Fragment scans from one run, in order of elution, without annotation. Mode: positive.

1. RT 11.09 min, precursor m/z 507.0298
[185.0800 13 / 239.0085 5 / 299.1277 64 / 300.1489 8 / 317.2008 23 / 318.1964 7 / 345.0459 16 / 348.2130 7 / 349.1136 71 / 350.1165 24 / 355.2677 10 / 379.2151 6 / 381.1710 9 / 382.1420 9 / 405.9947 17 / 406.2645 10 / 421.2140 7 / 445.2036 12 / 446.3004 9 / 447.2281 13 / 459.1917 7 / 461.8368 7 / 487.3186 31 / 488.2379 20 / 489.2154 100 / 490.1780 25 / 491.0441 12 / 491.3405 7]

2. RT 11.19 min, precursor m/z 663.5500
[239.0729 4 / 305.0922 6 / 306.1737 3 / 317.1688 4 / 318.1663 3 / 321.0502 13 / 322.0838 4 / 323.0421 7 / 324.1006 4 / 335.1582 19 / 523.3390 69 / 524.3944 22 / 525.4431 5 / 543.3579 100 / 544.3392 29 / 545.3079 5 / 549.3124 3 / 551.3094 3 / 583.1921 3 / 607.3074 4 / 608.3351 4 / 629.4239 6 / 643.1854 13 / 644.2228 23 / 645.1243 14 / 646.1513 5 / 646.4830 6 / 647.2154 5]

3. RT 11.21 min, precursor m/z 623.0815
[293.1331 14 / 311.1824 25 / 320.1157 10 / 321.1151 19 / 322.0270 26 / 329.1909 100 / 332.1504 9 / 427.3029 11 / 483.3716 10 / 499.3247 50 / 500.2660 29 / 501.3059 88 / 502.2971 21 / 539.3182 10 / 541.3350 10 / 576.2233 16 / 585.2893 73 / 586.3971 20 / 587.3523 9 / 603.1351 15 / 603.4310 16 / 604.3307 27 / 604.9891 11 / 605.3294 44 / 605.7974 19 / 606.2897 30 / 607.1000 23 / 621.3425 39]

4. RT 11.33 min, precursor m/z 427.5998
[171.1544 12 / 173.1593 10 / 191.1790 10 / 195.1342 14 / 209.1637 12 / 225.1659 12 / 227.1230 10 / 237.0653 10 / 243.1395 10 / 249.1139 12 / 255.0890 11 / 265.1215 11 / 282.1854 11 / 285.2344 27 / 286.1563 11 / 294.2625 13 / 297.1542 11 / 303.1177 31 / 304.2220 13 / 321.2458 16 / 327.2288 13 / 339.1616 18 / 366.1977 17 / 382.2116 11 / 391.1741 11 / 408.2697 36 / 409.2753 100 / 410.2568 32]

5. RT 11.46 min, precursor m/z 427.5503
[175.1053 8 / 227.0267 7 / 230.1126 8 / 267.1705 18 / 284.2348 9 / 285.1007 17 / 297.2169 8 / 300.1005 7 / 301.1339 11 / 303.1435 20 / 311.2671 31 / 317.2072 7 / 324.2121 7 / 325.1789 11 / 326.2678 8 / 339.1838 11 / 354.2499 10 / 366.1732 10 / 380.3361 15 / 381.2864 8 / 382.2898 10 / 390.2260 18 / 391.2858 29 / 408.2327 100 / 408.8856 8 / 409.2506 89 / 410.3201 26 / 411.2636 8]

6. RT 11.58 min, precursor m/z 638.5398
[265.1053 7 / 282.2835 11 / 300.3062 11 / 323.1068 100 / 324.1209 25 / 325.0564 3 / 337.0837 2 / 339.1119 14 / 340.1317 8 / 382.1437 83 / 383.1361 17 / 590.2963 2 / 602.2693 4 / 618.3136 2 / 620.3457 20 / 621.3809 8 / 622.2966 3]

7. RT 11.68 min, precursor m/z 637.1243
[178.0242 11 / 190.0446 4 / 202.9688 8 / 204.0668 6 / 260.0220 4 / 264.1489 5 / 265.2186 13 / 266.2723 8 / 282.2456 6 / 305.1621 7 / 323.0742 34 / 324.0435 5 / 337.0564 100 / 338.0429 19 / 339.0976 9 / 382.1877 20 / 392.1838 5 / 412.3201 6 / 424.3462 11 / 434.2430 7 / 442.3126 7 / 460.2613 7 / 461.2887 5 / 617.2667 6 / 618.0609 4 / 618.3118 17 / 620.3170 11 / 621.2245 16]

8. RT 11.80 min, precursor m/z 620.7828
[176.0808 23 / 204.0417 39 / 262.0347 9 / 264.3296 12 / 277.0312 9 / 293.0428 6 / 303.0445 15 / 321.0474 100 / 322.0749 24 / 323.1252 6 / 338.1161 27 / 350.1280 5 / 362.0422 9 / 396.2816 13 / 397.2912 10 / 408.2484 10 / 421.3402 15 / 426.2272 31 / 427.2514 8 / 444.2778 7 / 572.3271 28 / 573.3636 8 / 574.2960 8 / 584.3085 45 / 585.3760 14 / 586.3502 6 / 602.2918 21 / 603.2923 20]

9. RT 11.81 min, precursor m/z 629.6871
[315.1766 14 / 316.1740 5 / 317.2028 17 / 318.1787 6 / 319.1826 9 / 335.1653 100 / 336.1984 19 / 337.2449 36 / 338.2098 5 / 611.3813 6]

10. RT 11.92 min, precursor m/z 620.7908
[176.0929 19 / 204.0397 31 / 277.0117 9 / 293.1283 9 / 303.0548 10 / 305.1057 15 / 321.0688 100 / 322.0510 23 / 338.0933 22 / 350.1218 9 / 362.1098 10 / 372.3077 9 / 396.3476 13 / 408.2655 12 / 409.3450 9 / 421.2929 9 / 426.3447 25 / 427.2569 10 / 444.3268 20 / 499.2439 8 / 572.3591 28 / 573.3689 16 / 584.3152 55 / 585.3030 18 / 601.2820 12 / 602.3867 32 / 603.3398 17 / 604.4139 21]

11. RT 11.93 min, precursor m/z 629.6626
[313.2062 6 / 315.1773 37 / 316.2236 8 / 317.2350 45 / 318.2189 7 / 319.1959 39 / 320.1010 5 / 331.1694 16 / 332.1780 11 / 333.1928 68 / 334.2235 8 / 335.2120 61 / 336.2211 6 / 337.2281 100 / 338.2205 12 / 349.2150 37 / 350.1624 9 / 351.1778 5 / 503.2788 14 / 591.4302 8 / 592.3522 7 / 595.2013 6 / 609.3605 55 / 610.3583 46 / 610.7669 6 / 611.4384 38 / 612.3720 23 / 613.3151 30]

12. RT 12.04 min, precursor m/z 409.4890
[171.0928 12 / 173.0518 6 / 185.1168 7 / 187.1345 6 / 211.1658 6 / 237.1092 7 / 249.1671 5 / 265.0941 20 / 267.1147 32 / 268.1531 8 / 281.0966 7 / 283.1931 7 / 285.1403 10 / 293.1399 7 / 297.1383 5 / 299.1521 4 / 303.2038 9 / 307.2094 14 / 321.2183 16 / 339.1815 7 / 340.2208 6 / 349.2577 5 / 363.2768 8 / 373.2949 13 / 374.2298 7 / 381.2457 7 / 391.2806 100 / 392.2416 25]

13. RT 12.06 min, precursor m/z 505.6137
[299.2352 3 / 343.0662 100 / 344.0365 21 / 344.9937 3 / 349.1487 8 / 367.1704 3 / 381.2500 2 / 417.2279 5 / 431.2479 5 / 444.3409 2 / 445.3253 5 / 446.2379 10 / 447.2423 7 / 468.3949 2 / 486.3558 3 / 489.2055 11]

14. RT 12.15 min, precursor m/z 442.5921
[186.1959 100 / 187.1312 10 / 282.2878 11 / 283.3301 2 / 300.2466 31 / 301.2449 6 / 406.4063 2 / 423.3257 4 / 424.3962 13 / 425.3657 5]

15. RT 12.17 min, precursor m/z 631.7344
[301.2453 6 / 317.1744 54 / 318.2217 17 / 319.2126 62 / 320.1942 26 / 321.1088 10 / 334.2142 3 / 335.1663 100 / 336.2202 21 / 337.2220 44 / 338.1881 7 / 361.1620 2 / 361.8361 3 / 438.2709 5 / 501.3356 3 / 514.1160 2 / 569.2643 3 / 584.2261 4 / 585.2297 2 / 596.3118 18 / 597.2950 13 / 611.3357 5 / 612.2314 2 / 612.5049 14 / 613.3707 42 / 614.3217 71 / 615.2615 19 / 615.4795 8]

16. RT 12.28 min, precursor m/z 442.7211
[186.1954 100 / 187.1803 9 / 199.0355 2 / 209.0889 8 / 213.0566 3 / 215.1727 3 / 227.1206 12 / 245.0829 3 / 255.0550 3 / 282.2327 13 / 299.1663 4 / 300.2614 30 / 301.2197 15 / 314.9166 2 / 315.3064 3 / 318.8916 3 / 366.3614 3 / 379.2723 4 / 380.2652 3 / 398.1797 3 / 399.3050 3 / 407.3056 4 / 408.2409 3 / 423.2747 10 / 424.2931 24 / 424.4550 4 / 425.3298 23 / 426.3015 4]

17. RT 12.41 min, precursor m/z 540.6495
[224.0791 5 / 250.0274 3 / 251.0562 7 / 252.0397 3 / 278.1262 24 / 279.1913 7 / 324.1753 17 / 325.1706 6 / 327.0241 4 / 346.1441 3 / 361.1616 18 / 362.2358 7 / 369.2305 5 / 371.2656 4 / 388.2752 3 / 391.2936 4 / 400.1941 43 / 401.2019 14 / 408.3184 3 / 414.2455 3 / 415.2332 100 / 416.1924 25 / 417.1928 4 / 494.3347 11 / 495.3404 3 / 521.3015 3 / 523.0959 3 / 524.3977 7]

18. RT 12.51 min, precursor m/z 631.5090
[193.0083 2 / 207.0875 3 / 316.1725 2 / 317.2081 23 / 318.0599 3 / 319.1780 47 / 320.1403 6 / 333.1024 7 / 335.2191 100 / 336.2183 27 / 337.1761 30 / 338.1298 7 / 351.2100 2 / 353.2702 3 / 404.1157 2 / 431.3140 4 / 595.4186 2 / 596.3508 4 / 612.4330 7 / 613.4159 11 / 614.3365 10 / 615.4691 11 / 623.7411 3]

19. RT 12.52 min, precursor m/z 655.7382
[227.2725 8 / 249.1143 13 / 259.0555 7 / 314.0545 8 / 315.1093 13 / 323.0999 8 / 335.2653 7 / 339.1899 18 / 344.2718 8 / 345.0682 42 / 354.9925 8 / 375.2763 100 / 376.2894 33 / 377.2785 21 / 378.2217 10 / 393.2694 88 / 394.2740 18 / 449.3654 16 / 468.2424 10 / 513.2467 9 / 522.5853 9 / 573.3528 14 / 613.4280 8 / 623.0060 8 / 637.2684 29 / 638.2032 9 / 638.4082 9 / 646.0845 15]

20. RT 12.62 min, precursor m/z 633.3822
[301.2675 2 / 317.2030 3 / 319.1985 100 / 320.2063 18 / 335.2897 3 / 337.2048 83 / 338.2107 11 / 614.3954 3 / 615.3615 6 / 616.2632 3]

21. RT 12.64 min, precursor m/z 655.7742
[238.9760 26 / 279.2010 85 / 297.1036 52 / 305.1736 25 / 315.1566 54 / 317.2302 31 / 321.1310 43 / 335.1124 49 / 341.2165 60 / 343.0795 53 / 345.1096 82 / 359.0609 24 / 361.0434 67 / 363.1488 24 / 375.2841 80 / 377.2412 32 / 393.2640 36 / 398.1959 24 / 410.2238 25 / 575.1187 53 / 575.3540 68 / 618.3257 46 / 622.3291 28 / 636.3135 76 / 637.3403 70 / 638.2632 80 / 639.1075 49 / 639.4485 100]

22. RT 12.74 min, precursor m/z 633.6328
[300.1888 5 / 301.2028 5 / 317.1452 24 / 318.2680 21 / 319.1923 99 / 320.2087 30 / 335.1597 10 / 336.1312 6 / 337.2119 100 / 338.1696 30 / 338.2961 5 / 339.2164 6 / 343.0966 4 / 395.3907 4 / 409.2842 4 / 442.3989 3 / 461.2668 5 / 498.2379 3 / 538.3336 3 / 544.3177 4 / 577.1613 3 / 596.3977 6 / 598.3397 3 / 614.3787 21 / 615.3549 21 / 616.3071 15 / 617.3152 4 / 623.6758 4]

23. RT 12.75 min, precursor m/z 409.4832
[143.0735 8 / 161.1544 11 / 163.1070 12 / 169.0929 12 / 171.1333 28 / 173.1485 9 / 179.1397 10 / 201.0732 12 / 207.1566 8 / 211.1160 21 / 215.1088 11 / 225.1155 10 / 227.1107 15 / 229.1282 100 / 230.0956 12 / 263.1352 9 / 265.0945 9 / 267.1609 24 / 283.1111 13 / 285.1495 13 / 307.1109 8 / 321.1572 11 / 327.2048 9 / 339.2317 36 / 351.1788 15 / 391.3097 53 / 392.2848 11 / 393.3123 9]

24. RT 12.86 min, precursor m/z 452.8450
[172.2108 7 / 184.2039 6 / 312.3615 100 / 313.3812 25]

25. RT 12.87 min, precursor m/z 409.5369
[171.1182 5 / 199.1257 4 / 201.1500 11 / 207.1279 6 / 209.1171 13 / 211.2372 8 / 213.1328 6 / 223.2188 7 / 227.1588 16 / 228.1362 4 / 229.1571 10 / 237.1537 4 / 249.1681 15 / 265.1670 13 / 266.1218 12 / 267.1703 68 / 268.1707 12 / 269.1901 5 / 283.1694 20 / 284.1827 100 / 285.1661 77 / 286.1917 11 / 307.2455 7 / 351.2361 9 / 365.2818 14 / 366.2570 5 / 391.2680 31 / 392.2573 11]

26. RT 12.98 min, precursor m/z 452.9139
[172.2016 9 / 281.1286 3 / 295.0837 12 / 297.1000 2 / 309.1967 26 / 311.0684 2 / 311.3031 4 / 312.3752 100 / 313.3645 13 / 325.1732 13 / 410.2716 7 / 411.1915 23 / 413.2141 21 / 431.0767 4 / 431.4945 2 / 431.9269 6 / 432.6718 5 / 433.0285 4 / 433.2533 5 / 433.7609 3 / 434.2447 4 / 435.2950 3 / 436.2856 4 / 450.0192 3 / 451.3145 2]

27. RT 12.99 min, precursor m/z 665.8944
[239.0659 10 / 297.0358 9 / 335.1369 62 / 337.2504 32 / 343.0410 10 / 344.0945 9 / 345.1269 27 / 351.0548 16 / 352.0982 9 / 353.1190 88 / 364.1320 9 / 367.2543 9 / 369.1687 12 / 371.2194 32 / 459.2197 15 / 507.3530 13 / 525.3620 82 / 526.4088 32 / 527.3721 49 / 607.2766 9 / 628.2762 17 / 629.2960 20 / 630.4989 100 / 631.4514 48 / 646.3137 66 / 647.3645 72 / 648.3241 25 / 649.2917 94]

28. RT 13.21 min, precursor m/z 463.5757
[237.2381 5 / 273.0530 6 / 299.3033 6 / 300.1016 7 / 309.2404 5 / 335.0790 7 / 348.1702 6 / 355.1668 100 / 356.1526 36 / 361.1154 5 / 363.1725 8 / 367.2663 5 / 381.2389 7 / 391.2477 8 / 392.3057 6 / 400.3539 6 / 416.1252 5 / 417.3168 38 / 418.3522 14 / 426.2769 6 / 427.2239 10 / 428.2776 5 / 434.4354 7 / 437.3874 6 / 444.3181 27 / 445.1606 31 / 446.2065 17 / 447.3353 27]

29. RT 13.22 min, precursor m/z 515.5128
[217.1649 3 / 257.1961 3 / 347.2640 7 / 366.9619 2 / 392.1986 2 / 395.2857 100 / 396.2966 21 / 397.2978 3 / 427.3013 3 / 435.2645 17 / 436.3292 6 / 457.3133 2 / 479.2535 4 / 485.7405 2 / 496.3330 5 / 497.2018 7]

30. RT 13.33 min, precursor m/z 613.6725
[299.1857 2 / 317.1725 7 / 319.1731 4 / 333.1774 13 / 334.2318 2 / 335.1913 100 / 336.2281 15 / 337.2156 28 / 338.2191 5 / 596.3793 2]

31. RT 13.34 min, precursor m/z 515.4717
[175.1707 4 / 217.0908 4 / 257.2429 9 / 283.2176 4 / 284.2025 4 / 285.2776 7 / 309.1815 5 / 333.1470 4 / 334.2348 8 / 391.1468 5 / 395.3131 100 / 396.3167 34 / 397.3060 7 / 411.3094 4 / 435.3209 41 / 436.3678 19 / 464.1788 4 / 479.2256 4 / 484.3027 16 / 486.1056 5 / 496.2682 13 / 497.0203 6 / 497.2714 6 / 498.1187 5 / 499.4088 5 / 505.3365 4 / 507.2454 18 / 507.7293 11]

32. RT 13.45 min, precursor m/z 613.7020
[299.1908 43 / 300.2095 6 / 301.1470 50 / 302.1698 10 / 303.1448 3 / 305.2076 3 / 317.2047 16 / 318.1725 7 / 319.2225 3 / 333.2951 3 / 335.1765 100 / 336.1777 16 / 337.1107 28 / 338.2735 5 / 550.3981 2 / 596.4999 2]

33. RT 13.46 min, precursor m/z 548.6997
[175.2058 11 / 210.1687 9 / 211.0946 25 / 264.2540 50 / 265.1888 18 / 282.2440 25 / 292.2206 100 / 293.2305 23 / 300.2526 53 / 300.9584 8 / 301.2787 12 / 318.2415 20 / 319.1896 8 / 339.2231 11 / 356.2352 16 / 393.1310 13 / 398.4546 23 / 419.1771 11 / 458.2743 14 / 462.4413 10 / 487.0681 11 / 503.2950 8 / 518.1477 8 / 530.5059 48 / 531.2560 10 / 531.5798 18 / 532.5438 22 / 539.8032 8]

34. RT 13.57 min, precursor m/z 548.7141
[211.0270 2 / 262.1570 2 / 264.2420 17 / 265.3333 4 / 282.2582 15 / 292.2632 9 / 293.2852 3 / 294.2505 100 / 300.2961 20 / 318.2083 4 / 359.0585 3 / 370.2521 4 / 370.7931 3 / 393.1043 3 / 435.1929 2 / 475.3194 3 / 514.5186 5 / 529.2833 5 / 530.3177 3 / 530.5336 4 / 531.3978 5 / 532.4418 21 / 533.2062 4 / 546.4484 2]

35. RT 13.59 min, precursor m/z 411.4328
[173.0747 27 / 175.1333 19 / 185.1294 18 / 189.1551 19 / 191.1345 23 / 201.0841 37 / 219.1843 25 / 227.1067 31 / 243.0596 22 / 251.1530 22 / 267.1441 45 / 269.1682 56 / 271.1271 21 / 283.1712 20 / 284.1410 17 / 285.1641 87 / 286.1542 24 / 287.1413 57 / 295.1649 26 / 309.1460 22 / 315.1773 27 / 327.0984 19 / 341.2025 55 / 353.3084 59 / 375.2419 17 / 393.2798 100 / 394.3074 54 / 395.3069 62]

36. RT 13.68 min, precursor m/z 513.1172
[256.2452 100 / 257.2628 14 / 282.2519 12 / 283.2462 3 / 300.2731 21 / 301.2771 5 / 422.4692 9 / 476.5134 2 / 494.5556 10 / 495.3761 4 / 511.2136 3]

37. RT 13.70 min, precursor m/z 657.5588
[265.1476 6 / 266.1579 4 / 282.2020 6 / 300.2568 19 / 310.2442 5 / 318.2899 5 / 330.3148 4 / 339.2156 7 / 339.3655 4 / 357.1531 5 / 358.2865 3 / 381.3098 29 / 382.2829 8 / 398.2980 9 / 399.3307 17 / 415.2153 9 / 585.3748 4 / 603.5342 12 / 604.6171 4 / 621.5389 30 / 622.5547 7 / 637.6401 6 / 638.2050 3 / 639.0247 5 / 639.4890 100 / 640.1520 7 / 640.5303 25 / 641.3601 5]

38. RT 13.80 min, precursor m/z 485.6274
[148.8658 11 / 198.0836 18 / 213.0526 13 / 215.2711 11 / 223.0842 16 / 228.1195 32 / 248.0480 14 / 255.1947 31 / 261.0291 17 / 283.0217 14 / 350.2717 16 / 351.6786 21 / 366.2921 15 / 400.3031 10 / 425.3227 61 / 429.3386 12 / 439.2408 12 / 441.3657 19 / 447.2717 11 / 451.0529 28 / 465.9292 30 / 466.2793 53 / 466.5033 37 / 467.3688 100 / 468.3041 22 / 469.2237 35 / 476.2410 54 / 483.3666 11]

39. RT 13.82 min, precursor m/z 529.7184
[230.1473 32 / 272.1034 60 / 319.1469 42 / 329.1039 100 / 330.2717 39 / 339.3555 65 / 360.4035 78 / 362.6784 53 / 368.2021 37 / 375.1944 41 / 388.2383 38 / 411.1972 54 / 413.3138 41 / 429.2724 37 / 432.3036 37 / 436.3656 35 / 437.1732 50 / 450.2407 51 / 455.3969 56 / 469.2454 35 / 470.2719 58 / 471.2589 83 / 485.2038 60 / 487.3155 65 / 495.3924 44 / 510.4321 40 / 511.3408 43 / 513.3663 51]

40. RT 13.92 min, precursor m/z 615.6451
[301.2057 49 / 302.2517 7 / 319.2131 15 / 320.1863 4 / 335.1992 7 / 337.2195 100 / 338.2132 14 / 597.3373 2]

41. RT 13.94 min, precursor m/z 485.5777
[147.1237 14 / 195.0218 16 / 228.0162 29 / 254.9706 20 / 283.2180 16 / 295.1234 25 / 304.2318 24 / 307.2416 25 / 336.2256 18 / 337.0715 16 / 347.7094 14 / 356.8343 15 / 360.3442 28 / 422.2480 15 / 422.8345 16 / 425.2425 15 / 426.1890 19 / 438.4322 15 / 439.3105 23 / 441.3913 15 / 458.3452 15 / 465.9450 15 / 466.3368 100 / 467.1025 22 / 467.3893 22 / 468.3087 43 / 469.2411 48 / 483.5572 20]

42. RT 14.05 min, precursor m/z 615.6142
[195.1492 8 / 301.2180 56 / 302.2225 9 / 307.3694 4 / 308.3287 4 / 315.1860 37 / 316.1380 9 / 317.1869 20 / 318.2488 4 / 319.2490 20 / 320.1654 5 / 333.1541 19 / 334.1907 10 / 335.2087 65 / 336.2656 9 / 337.2120 100 / 338.2215 13 / 519.3665 6 / 557.3540 6 / 577.3939 21 / 578.3280 17 / 579.2374 6 / 595.3882 8 / 596.4490 12 / 597.3486 35 / 598.3403 7 / 599.2961 11 / 613.2445 6]

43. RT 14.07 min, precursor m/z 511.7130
[235.0532 19 / 254.9899 36 / 255.1861 40 / 256.1631 100 / 272.1680 19 / 283.2048 47 / 285.3268 22 / 300.1917 21 / 317.0533 23 / 327.1793 41 / 357.3029 17 / 403.3677 17 / 433.4279 17 / 435.0231 24 / 449.2415 29 / 463.2385 23 / 467.3690 69 / 477.3263 87 / 479.3031 21 / 490.3671 20 / 492.3057 44 / 492.9092 23 / 493.2391 37 / 493.3730 22 / 494.2078 36 / 494.4800 19 / 494.6855 17 / 509.3987 28]

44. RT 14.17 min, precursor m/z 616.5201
[210.1949 2 / 224.0820 3 / 236.1704 2 / 282.3284 13 / 300.3092 29 / 301.2400 4 / 317.1612 3 / 318.3260 4 / 330.2687 3 / 331.1366 7 / 333.2769 2 / 334.3302 2 / 335.2317 4 / 336.2188 3 / 337.1812 6 / 338.1525 2 / 356.2381 6 / 360.2825 100 / 361.3390 21 / 459.1168 3 / 597.3956 3 / 598.5074 20 / 599.5249 8 / 600.5210 4]

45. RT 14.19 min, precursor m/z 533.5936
[161.1157 2 / 195.0823 4 / 255.0500 4 / 303.1356 5 / 307.8766 2 / 315.2554 3 / 329.1281 4 / 331.1666 2 / 345.2469 6 / 371.2413 18 / 372.2161 54 / 373.2576 25 / 374.3055 2 / 389.2267 4 / 413.4518 2 / 414.2086 4 / 415.2895 27 / 416.2106 4 / 419.9487 3 / 429.2875 3 / 430.2897 4 / 431.2716 100 / 432.3062 22 / 445.3894 2 / 473.3372 5 / 475.2575 7]

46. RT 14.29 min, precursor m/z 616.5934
[300.3105 3 / 317.1097 4 / 319.2228 12 / 320.1984 4 / 333.2433 2 / 335.1716 9 / 337.2253 100 / 338.1583 13 / 360.3448 10 / 415.2109 6 / 579.4090 3 / 597.3503 20 / 598.4215 11 / 599.4248 4]

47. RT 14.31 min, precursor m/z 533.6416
[178.9792 5 / 195.0349 20 / 251.0496 11 / 255.1422 21 / 339.3293 6 / 345.2377 10 / 365.4215 4 / 371.2187 13 / 372.2628 48 / 373.2235 14 / 378.3104 5 / 388.2967 5 / 415.3186 11 / 416.2525 6 / 422.3798 5 / 429.2916 10 / 431.3000 100 / 432.2724 25 / 447.3558 7 / 473.3209 13 / 475.3332 9 / 479.1967 5 / 489.3058 8 / 505.4235 5 / 514.4167 8 / 515.2397 5 / 516.3128 19 / 517.2543 6]

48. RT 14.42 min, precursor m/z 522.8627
[213.0465 2 / 243.0219 2 / 255.1015 10 / 258.9654 4 / 266.9908 2 / 268.1826 3 / 270.3100 71 / 271.3145 10 / 272.3070 2 / 298.3628 100 / 321.9595 3 / 360.2274 3 / 377.1615 3 / 395.0537 3 / 401.3833 2 / 407.3469 3 / 419.1541 3 / 433.3842 2 / 464.4542 7 / 475.4570 3 / 477.1860 4 / 487.4023 5 / 493.2335 7 / 504.4742 5 / 521.1541 4]

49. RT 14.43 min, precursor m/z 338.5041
[109.1289 5 / 111.0556 4 / 121.0707 6 / 123.1237 6 / 128.0307 3 / 135.1512 13 / 137.1254 7 / 149.1448 11 / 163.1508 9 / 165.0518 3 / 170.1264 3 / 177.1582 7 / 191.0482 6 / 195.1393 3 / 205.2217 6 / 207.2144 3 / 212.1731 9 / 226.2618 4 / 233.1898 5 / 240.2188 5 / 247.0319 4 / 265.2654 5 / 268.2514 8 / 282.2955 4 / 303.2886 97 / 304.2426 23 / 321.2889 100 / 322.2942 17]

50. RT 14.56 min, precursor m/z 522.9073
[211.0496 8 / 213.0725 4 / 239.0778 8 / 255.1058 15 / 256.1705 5 / 270.3129 79 / 271.3416 15 / 296.3152 6 / 297.1306 28 / 298.3218 100 / 299.2653 7 / 360.2831 13 / 373.1691 4 / 374.2320 4 / 407.2523 14 / 409.2464 4 / 419.2761 11 / 423.2561 6 / 433.2474 5 / 463.2379 4 / 465.3398 66 / 475.4183 4 / 478.2575 8 / 496.3151 24 / 503.3564 11 / 504.2629 15 / 505.3163 12 / 506.3380 7]

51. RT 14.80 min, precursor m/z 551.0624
[277.1641 5 / 283.1351 10 / 296.2528 4 / 297.1131 4 / 298.3504 61 / 299.3207 14 / 341.1875 4 / 343.1279 4 / 461.3242 3 / 465.2873 2 / 491.3555 8 / 505.3320 4 / 532.4115 4 / 533.3298 7 / 534.4170 2 / 534.7805 4 / 535.3124 100]

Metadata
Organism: Fungi
Instrument: amaZon X
Preparation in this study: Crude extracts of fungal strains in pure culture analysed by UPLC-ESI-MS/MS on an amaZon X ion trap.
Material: crude extract of pure fungal culture
Setting: root endosphere isolate
Method: UPLC-ESI-MS/MS, amaZon X
Study: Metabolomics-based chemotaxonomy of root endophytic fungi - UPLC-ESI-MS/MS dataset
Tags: Endophytes, Fungi
